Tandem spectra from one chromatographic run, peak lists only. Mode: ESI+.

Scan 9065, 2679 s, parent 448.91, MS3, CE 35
m/z 287.145|100%  328.875|7%  353.168|23%  382.630|7%  431.113|46%.

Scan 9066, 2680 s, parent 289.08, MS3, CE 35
m/z 127.081|91%  161.043|36%  181.417|44%  211.263|46%  261.245|100%  271.144|47%.

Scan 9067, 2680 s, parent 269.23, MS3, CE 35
m/z 212.162|17%  213.123|100%  231.802|2%  241.765|2%  253.216|5%.

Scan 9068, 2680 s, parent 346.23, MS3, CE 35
m/z 119.982|6%  183.049|62%  183.893|87%  201.953|75%  274.283|13%  291.799|100%  328.174|100%.

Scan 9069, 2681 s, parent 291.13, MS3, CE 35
m/z 261.199|28%  264.014|31%  273.196|16%  282.123|100%.

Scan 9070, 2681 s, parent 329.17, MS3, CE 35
m/z 121.303|17%  131.158|7%  139.118|15%  162.512|14%  184.042|34%  185.114|46%  214.056|30%  242.835|6%  311.165|100%.

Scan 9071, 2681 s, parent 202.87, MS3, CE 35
m/z 185.027|100%.

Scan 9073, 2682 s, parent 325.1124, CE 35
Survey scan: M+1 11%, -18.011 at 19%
m/z 144.962|7%  162.850|7%  212.096|5%  217.005|3%  225.066|1%  247.213|3%  253.055|8%  258.289|4%  258.987|13%  260.790|2%  268.191|100%  269.213|38%  271.064|22%  279.093|3%  287.835|4%  288.871|72%  295.098|1%  307.023|9%.

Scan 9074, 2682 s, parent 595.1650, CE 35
m/z 287.151|100%  309.148|2%  392.176|1%  413.300|1%  415.221|2%  431.370|5%  433.028|10%  449.032|38%  479.502|4%  494.961|1%  511.099|1%  547.394|1%  548.976|1%  573.478|2%  576.426|4%  577.461|4%  585.512|3%.

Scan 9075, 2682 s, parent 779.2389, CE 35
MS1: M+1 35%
m/z 255.166|17%  297.115|37%  315.014|6%  326.880|5%  356.968|26%  399.078|6%  417.106|74%  455.192|2%  617.023|100%  718.872|8%.

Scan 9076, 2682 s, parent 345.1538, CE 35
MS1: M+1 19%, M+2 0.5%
m/z 126.919|8%  145.885|2%  162.029|2%  182.976|2%  184.046|6%  185.082|40%  201.032|7%  202.950|56%  229.034|2%  265.281|3%  269.084|2%  270.023|2%  274.180|3%  280.810|20%  293.197|28%  311.248|47%  329.162|100%  330.155|7%.

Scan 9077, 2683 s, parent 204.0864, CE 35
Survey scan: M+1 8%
m/z 83.934|2%  95.949|16%  113.925|66%  126.019|27%  126.851|2%  137.962|29%  143.898|12%  144.974|5%  149.908|11%  156.009|22%  167.952|100%  186.056|55%  187.217|1%.

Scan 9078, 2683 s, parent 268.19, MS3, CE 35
m/z 184.141|2%  212.119|100%  213.377|2%  252.175|5%.

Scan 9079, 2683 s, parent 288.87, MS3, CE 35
m/z 171.015|19%  215.221|73%  227.263|95%  253.074|15%  271.283|100%.

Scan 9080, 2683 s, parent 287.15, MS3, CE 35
m/z 109.076|35%  144.975|10%  146.839|30%  153.024|100%  199.058|41%  213.238|44%  269.110|17%.

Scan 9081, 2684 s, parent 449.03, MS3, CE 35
m/z 287.254|100%  311.329|23%  353.241|12%  417.742|10%  430.936|7%.

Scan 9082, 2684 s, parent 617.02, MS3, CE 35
m/z 255.424|12%  296.951|13%  326.580|6%  357.052|42%  386.715|16%  415.837|13%  416.983|100%  455.139|16%  557.219|11%  587.267|6%  598.544|3%  599.228|25%.

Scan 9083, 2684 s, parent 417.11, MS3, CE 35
m/z 255.102|15%  297.283|12%  314.427|9%  315.057|34%  327.105|42%  329.029|6%  339.075|3%  344.943|9%  351.120|9%  357.036|18%  368.907|4%  381.099|8%  387.101|2%  399.169|100%.

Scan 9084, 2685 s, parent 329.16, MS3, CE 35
m/z 127.112|10%  155.286|7%  167.034|17%  185.084|76%  202.957|11%  227.178|16%  238.968|4%  240.062|13%  265.345|23%  283.201|8%  292.271|15%  293.221|24%  301.169|10%  311.192|100%.

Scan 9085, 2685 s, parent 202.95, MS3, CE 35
m/z 157.086|22%  185.427|100%.

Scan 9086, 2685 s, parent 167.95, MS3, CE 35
m/z 69.058|5%  99.057|8%  108.840|5%  109.964|70%  122.167|16%  124.130|4%  125.939|100%  126.981|7%  138.016|37%  139.965|3%  150.023|82%.

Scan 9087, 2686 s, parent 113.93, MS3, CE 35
m/z 95.974|100%.

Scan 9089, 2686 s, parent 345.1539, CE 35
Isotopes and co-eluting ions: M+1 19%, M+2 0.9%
m/z 108.927|4%  126.993|12%  136.963|4%  144.940|3%  154.859|3%  164.994|29%  182.967|100%  200.875|62%  227.162|3%  245.095|12%  263.098|4%  272.923|2%  278.294|5%  279.107|2%  290.971|45%  309.113|27%  327.211|64%.

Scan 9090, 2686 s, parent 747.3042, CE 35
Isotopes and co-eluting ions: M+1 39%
m/z 265.146|40%  283.128|33%  295.200|45%  385.142|100%  397.368|25%  401.302|9%  435.388|10%  525.326|14%  563.567|20%  585.108|29%  600.981|16%  625.467|5%  686.863|32%  719.400|51%  729.498|50%.

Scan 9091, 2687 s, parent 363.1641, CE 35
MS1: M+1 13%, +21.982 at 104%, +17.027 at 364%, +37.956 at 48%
m/z 145.089|8%  159.163|38%  184.847|22%  229.174|26%  273.150|18%  274.027|57%  281.059|42%  308.894|85%  327.143|36%  336.109|9%  344.184|100%  345.345|47%.

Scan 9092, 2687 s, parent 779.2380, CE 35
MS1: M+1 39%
m/z 255.074|11%  296.997|10%  315.067|7%  327.299|5%  357.008|27%  399.291|21%  415.014|2%  417.115|100%  428.323|2%  455.245|5%  598.751|4%  616.768|33%  617.373|24%  659.229|4%  689.053|7%  719.236|20%  760.787|15%  761.409|2%.

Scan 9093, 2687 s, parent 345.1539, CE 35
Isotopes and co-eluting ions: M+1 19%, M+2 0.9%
m/z 100.964|2%  126.972|16%  182.832|5%  185.013|64%  202.837|38%  247.840|1%  263.110|5%  265.160|6%  273.982|2%  275.135|2%  280.814|22%  287.292|5%  293.161|28%  311.163|59%  312.235|3%  326.852|1%  329.222|100%  330.227|7%.

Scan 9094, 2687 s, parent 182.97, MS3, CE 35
m/z 92.781|2%  119.112|10%  121.006|1%  123.058|6%  137.015|14%  146.813|3%  155.098|2%  165.010|100%.

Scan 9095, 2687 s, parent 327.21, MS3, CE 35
m/z 119.142|7%  137.079|4%  154.881|5%  165.025|26%  179.308|4%  183.028|100%  226.602|3%  245.130|3%  249.156|3%  266.943|3%  273.074|7%  278.915|12%  291.141|33%  309.231|71%  325.223|5%.

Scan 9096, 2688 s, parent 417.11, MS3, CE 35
m/z 297.141|7%  314.645|10%  315.254|32%  326.988|44%  339.108|6%  345.061|15%  350.917|10%  357.023|40%  369.183|7%  381.340|7%  398.947|100%.

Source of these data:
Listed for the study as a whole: food metagenome, blank sample
MS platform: LTQ-FT (Thermo Fisher Scientific)
Sample: organism: food metagenome; food: Honey
Study: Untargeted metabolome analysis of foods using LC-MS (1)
